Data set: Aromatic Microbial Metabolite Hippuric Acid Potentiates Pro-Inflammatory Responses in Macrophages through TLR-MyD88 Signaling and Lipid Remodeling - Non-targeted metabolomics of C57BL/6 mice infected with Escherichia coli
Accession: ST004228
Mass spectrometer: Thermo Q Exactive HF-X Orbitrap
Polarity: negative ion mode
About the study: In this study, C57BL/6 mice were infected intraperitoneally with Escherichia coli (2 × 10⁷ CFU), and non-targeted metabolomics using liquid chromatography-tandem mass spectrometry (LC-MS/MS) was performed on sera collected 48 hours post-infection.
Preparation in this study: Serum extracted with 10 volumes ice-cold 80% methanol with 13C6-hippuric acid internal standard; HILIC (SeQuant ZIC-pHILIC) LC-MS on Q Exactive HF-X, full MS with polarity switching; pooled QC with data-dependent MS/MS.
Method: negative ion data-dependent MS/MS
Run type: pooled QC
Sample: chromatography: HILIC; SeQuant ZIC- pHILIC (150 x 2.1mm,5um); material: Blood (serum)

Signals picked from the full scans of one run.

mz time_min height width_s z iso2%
178.9033 24.87 1.0e6 8 - -
166.0543 24.88 4.4e6 6 - -
219.1755 24.90 2.7e6 11 - -
138.0196 24.90 2.6e6 12 - -
87.0452 24.90 1.4e6 53 - -
163.1129 24.90 8.2e5 12 - -
143.1077 24.91 1.9e6 17 - -
73.0295 24.91 8.3e5 9 - -
85.9996 24.91 5.0e5 6 - -
89.0244 24.93 8.7e5 28 - -
76.9700 24.93 4.8e5 5 - -
93.0346 24.94 5.1e6 4 - -
213.0154 24.94 3.4e5 9 - -
121.0294 24.97 1.6e6 11 - -
166.0543 24.99 4.3e6 5 - -
93.0346 25.02 5.0e6 5 - -
90.0098 25.03 4.3e5 58 - -
76.9701 25.05 5.0e5 11 - -
219.1756 25.06 2.6e6 7 - -
166.0543 25.08 4.5e6 7 - -
91.0221 25.08 1.9e6 23 - -
121.0295 25.08 1.5e6 7 - -
117.9287 25.08 1.0e6 5 - -
178.9033 25.08 9.5e5 7 - -
146.9659 25.09 1.5e6 6 - -
169.0983 25.09 5.5e5 8 - -
118.9182 25.11 9.8e5 7 - -
89.0245 25.12 8.5e5 12 - -
213.0155 25.12 3.5e5 9 - -
112.9857 25.14 2.7e6 5 - -
93.0346 25.17 5.1e6 6 - -
112.9856 25.20 2.8e6 11 - -
157.1234 25.20 1.7e6 31 - -
73.0295 25.20 8.1e5 17 - -
93.0346 25.21 5.3e6 5 - -
166.0543 25.21 4.7e6 11 - -
219.1756 25.21 2.7e6 14 - -
143.1077 25.21 2.1e6 36 - -
91.0221 25.21 1.9e6 25 - -
75.0087 25.21 1.8e6 23 - -
101.0608 25.21 1.4e6 30 - -
163.1129 25.21 7.8e5 8 - -
76.9700 25.21 5.0e5 10 - -
115.0764 25.23 1.7e6 31 - -
146.9659 25.23 1.4e6 5 - -
118.9182 25.24 8.6e5 4 - -
85.9996 25.26 5.4e5 4 - -
89.0244 25.29 8.4e5 5 - -
134.8946 25.29 3.8e5 99 - -
112.9857 25.32 2.8e6 3 - -
93.0346 25.33 5.1e6 14 - -
178.9032 25.35 9.4e5 13 - -
146.9659 25.38 1.4e6 12 - -
85.9996 25.38 5.5e5 7 - -
114.9340 25.38 4.1e5 29 - -
73.0295 25.42 8.3e5 11 - -
76.9700 25.44 5.6e5 7 - -
85.9996 25.44 4.9e5 6 - -
134.8946 25.44 4.3e5 31 - -
166.0543 25.45 4.7e6 12 - -
117.9286 25.45 9.7e5 21 - -
93.0346 25.47 5.1e6 12 - -
219.1755 25.47 2.7e6 11 - -
121.0294 25.47 1.5e6 7 - -
118.9181 25.50 8.7e5 5 - -
84.0091 25.51 1.6e6 28 - -
89.0244 25.51 8.5e5 10 - -
73.0295 25.51 7.5e5 4 - -
169.0983 25.51 5.1e5 21 - -
93.0346 25.54 5.2e6 5 - -
166.0543 25.54 4.9e6 6 - -
115.0765 25.54 1.7e6 5 - -
178.9033 25.54 9.5e5 13 - -
213.0155 25.54 3.5e5 7 - -
84.0091 25.56 1.6e6 4 - -
89.0245 25.59 8.1e5 4 - -
75.0088 25.60 1.8e6 10 - -
118.9182 25.60 8.8e5 14 - -
95.9802 25.60 4.6e5 17 - -
93.0346 25.62 5.1e6 5 - -
76.9701 25.62 5.7e5 16 - -
138.0197 25.63 2.5e6 5 - -
101.0608 25.65 1.4e6 4 - -
146.9660 25.65 1.4e6 7 - -
89.0244 25.65 9.0e5 21 - -
85.9996 25.65 5.4e5 14 - -
112.9856 25.66 2.8e6 9 - -
93.0346 25.71 5.1e6 7 - -
117.9287 25.71 8.8e5 11 - -
91.0221 25.74 1.9e6 12 - -
169.0983 25.74 5.2e5 5 - -
112.9856 25.76 2.8e6 9 - -
219.1756 25.76 2.7e6 12 - -
138.0197 25.76 2.6e6 8 - -
76.9700 25.76 5.2e5 5 - -
166.0543 25.79 4.9e6 6 - -
146.9659 25.79 1.5e6 5 - -
118.9182 25.79 8.0e5 5 - -
73.0295 25.80 7.8e5 7 - -
95.9801 25.80 4.2e5 7 - -
75.0087 25.82 1.8e6 8 - -
91.0221 25.83 2.0e6 10 - -
163.1129 25.89 7.5e5 4 - -
85.9996 25.89 5.2e5 6 - -
166.0543 25.91 5.2e6 8 - -
146.9659 25.91 1.4e6 4 - -
178.9032 25.91 9.4e5 12 - -
118.9182 25.91 9.0e5 5 - -
121.0295 25.92 1.5e6 15 - -
73.0295 25.94 8.1e5 8 - -
